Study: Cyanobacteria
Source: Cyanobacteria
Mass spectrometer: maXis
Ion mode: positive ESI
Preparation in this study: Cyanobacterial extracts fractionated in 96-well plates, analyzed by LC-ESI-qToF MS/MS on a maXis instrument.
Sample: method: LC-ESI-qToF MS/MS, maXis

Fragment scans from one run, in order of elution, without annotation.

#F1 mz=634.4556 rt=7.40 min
strong (>30%): 634.452
medium (5-30%): 166.069 167.063 170.065 196.134 258.153 280.134 286.130 288.918 305.186 311.250 312.124 313.250 335.226 350.169 423.700 520.365 538.286 591.375 631.303 631.378 631.421

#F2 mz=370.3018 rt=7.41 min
strong (>30%): 370.301
medium (5-30%): 91.055 161.135 162.137 171.115 177.127 185.095 193.108 194.105 201.164 211.880 220.123 233.213 261.167 262.198 270.235 309.138 333.247 336.718 338.876 367.203 368.212

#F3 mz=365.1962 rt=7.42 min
strong (>30%): 365.194
medium (5-30%): 363.251

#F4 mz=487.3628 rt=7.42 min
strong (>30%): 487.361
medium (5-30%): 288.921 485.252
weak (<5%): 142.934 160.035 173.016 175.106 194.097 195.116 291.128 296.117 316.152 332.129 335.110 355.272 365.295 412.254 416.216 420.776 436.483 464.233 483.285

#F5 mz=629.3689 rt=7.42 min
strong (>30%): 629.363
medium (5-30%): 161.092 161.135 168.047 184.073 196.134 224.109 258.146 291.158 299.163 321.236 322.861 333.101 341.212 379.244 427.350 456.976 496.385 541.023 599.352 608.394 611.304

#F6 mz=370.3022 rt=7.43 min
strong (>30%): 370.298
medium (5-30%): 107.082 135.081 148.115 157.111 161.130 163.147 171.115 178.071 189.042 189.181 201.161 225.130 240.176 308.187 329.681 336.262 338.195 349.280 367.202 368.205 368.254

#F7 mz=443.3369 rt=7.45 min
strong (>30%): 443.333
medium (5-30%): 365.193 366.198
weak (<5%): 106.981 114.095 138.037 146.080 203.176 221.146 227.240 288.925 335.128 358.171 367.211 379.190 395.077 415.960 417.659 438.173 441.304

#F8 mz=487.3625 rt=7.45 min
strong (>30%): 487.359
medium (5-30%): 485.250
weak (<5%): 135.081 159.032 162.092 220.939 226.949 230.927 280.876 288.921 313.274 328.126 332.212 342.886 355.887 367.290 373.191 441.980 443.995 449.325 474.843 478.349

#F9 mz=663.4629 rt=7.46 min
strong (>30%): 365.193 663.467
medium (5-30%): 96.095 117.071 135.120 157.108 167.078 174.130 225.109 226.955 255.175 301.125 312.269 317.137 329.302 363.258 366.197 376.250 449.717 461.002 541.199 644.769

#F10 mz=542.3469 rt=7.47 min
strong (>30%): 203.992 542.344
medium (5-30%): 154.987 166.068 167.065 205.004 208.148 273.154 311.252 369.236 383.966 384.967 385.960 480.502 484.331 489.500 497.157 498.496 500.490 507.498 510.015 520.596

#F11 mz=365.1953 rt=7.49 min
strong (>30%): 363.249 365.194
weak (<5%): 119.080 136.994 141.072 149.098 151.097 158.960 158.995 264.941 273.079 279.107 295.159 305.120 309.264 324.150 332.183 333.196 333.694 347.314 357.428 363.375

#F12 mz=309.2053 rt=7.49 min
strong (>30%): 309.203
weak (<5%): 221.134 238.240 247.172 256.875 258.860 263.201 288.140 295.179 307.139 307.206

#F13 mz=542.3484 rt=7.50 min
strong (>30%): 203.991 542.345
medium (5-30%): 132.989 188.145 195.088 202.997 247.141 265.158 351.243 369.240 370.244 385.966 412.226 482.329 483.324 498.494 499.009 507.498 507.997 518.998 523.413 540.447

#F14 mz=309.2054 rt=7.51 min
strong (>30%): 309.204
weak (<5%): 154.121 197.081 203.170 212.930 219.138 225.076 228.267 230.069 254.174 267.230 273.941 276.166 284.886 287.860 288.698 293.905 295.699 299.070 307.129 307.181 307.269

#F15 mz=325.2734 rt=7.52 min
strong (>30%): 325.271
medium (5-30%): 138.088 202.077 239.107 251.077 262.239 282.103 283.879 285.281 313.271 323.339

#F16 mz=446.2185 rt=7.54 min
strong (>30%): 443.335 446.215
medium (5-30%): 342.149 409.756 444.338
weak (<5%): 183.185 252.125 271.083 284.194 291.097 327.228 336.225 340.138 340.230 341.181 359.025 366.245 373.691 376.308 384.826 401.196 442.005

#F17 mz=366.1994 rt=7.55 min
strong (>30%): 348.904 363.371 364.254 366.199
medium (5-30%): 144.109 158.899 225.109 243.087 263.161 264.171 267.930 272.145 307.049 310.683 318.161 319.227 320.174 334.210 339.224 343.188 345.085 363.243

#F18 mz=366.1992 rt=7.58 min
strong (>30%): 347.318 363.248 366.196
medium (5-30%): 135.048 135.118 148.023 158.967 162.013 165.093 175.027 243.969 255.095 264.173 267.230 271.312 273.092 297.183 319.157 319.219 344.235 362.973 364.253

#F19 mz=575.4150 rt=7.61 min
strong (>30%): 575.414
medium (5-30%): 163.109 166.071 168.062 229.143 236.161 237.117 263.120 288.221 289.202 300.134 302.899 330.205 337.230 341.240 351.220 368.229 378.237 389.239 397.410 398.348 467.524

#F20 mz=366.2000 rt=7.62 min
strong (>30%): 205.058 309.205 309.268 347.313 348.324 366.199
medium (5-30%): 98.974 123.077 235.126 237.150 237.215 263.172 271.096 285.047 320.224 335.201 342.145 343.166 349.127 350.896 364.262 364.374

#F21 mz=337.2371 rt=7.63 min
strong (>30%): 263.162 337.235
medium (5-30%): 110.036 121.063 123.044 149.094 165.087 222.159 223.165 233.183 237.149 252.166 262.150 264.164 265.169 319.226 335.220
weak (<5%): 193.120 194.124 277.177 292.235 320.239

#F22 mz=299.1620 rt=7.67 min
strong (>30%): 251.201
medium (5-30%): 67.092 93.074 97.100 107.089 109.100 123.084 123.115 133.101 135.120 140.119 149.100 174.062 192.149 208.174 210.157 214.919 215.177 233.188 252.206 253.218 297.244

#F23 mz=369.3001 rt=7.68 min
strong (>30%): 367.225 369.297
weak (<5%): 160.088 199.139 209.261 210.108 235.132 261.106 263.159 286.905 291.104 297.355 319.189 321.272 324.319 329.241 343.110 348.752 350.251 351.206 360.226 367.148

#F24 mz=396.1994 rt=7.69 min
strong (>30%): 319.223 396.197
medium (5-30%): 60.925 137.024 140.060 145.098 146.095 153.058 183.061 193.094 224.112 230.084 247.082 272.123 277.106 278.117 299.132 320.246 356.229 365.069 376.181 389.217

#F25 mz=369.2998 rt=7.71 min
strong (>30%): 369.298
medium (5-30%): 367.224
weak (<5%): 128.059 156.080 171.118 178.063 194.199 197.100 210.039 212.103 224.915 268.269 272.119 282.175 295.133 317.700 327.214 329.251 356.195 367.366 367.730 367.746

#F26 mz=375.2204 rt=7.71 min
strong (>30%): 256.114 324.176 342.190 375.217
medium (5-30%): 141.072 142.076 147.119 165.034 171.116 189.064 190.066 195.124 200.110 204.089 206.097 208.076 210.088 243.047 273.154 274.129 343.190 373.205

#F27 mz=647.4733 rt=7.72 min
strong (>30%): 647.467
medium (5-30%): 137.040 150.052 154.079 224.107 282.121 294.947 319.226 347.274 349.284 372.081 375.247 376.232 377.231 405.088 450.236 520.260 520.378 623.325 645.148 645.316 645.431

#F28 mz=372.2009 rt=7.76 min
strong (>30%): 369.294 370.301
medium (5-30%): 117.067 135.053 141.082 166.069 169.101 177.058 178.065 184.035 203.176 212.118 229.973 235.096 246.141 260.104 273.112 288.144 302.214 305.204 322.172 339.174

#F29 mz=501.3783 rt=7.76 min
strong (>30%): 501.374
medium (5-30%): 145.101 172.044 193.097 226.967 229.041 239.095 239.236 240.093 272.159 282.272 286.094 296.128 352.726 355.129 357.858 360.219 361.190 395.208 419.231 439.153 467.288

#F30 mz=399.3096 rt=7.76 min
strong (>30%): 399.309
medium (5-30%): 95.124 125.039 129.068 135.030 139.063 148.123 151.045 178.121 187.129 193.194 205.079 225.082 280.133 289.145 294.126 296.118 319.223 325.175 340.293 374.897 388.125
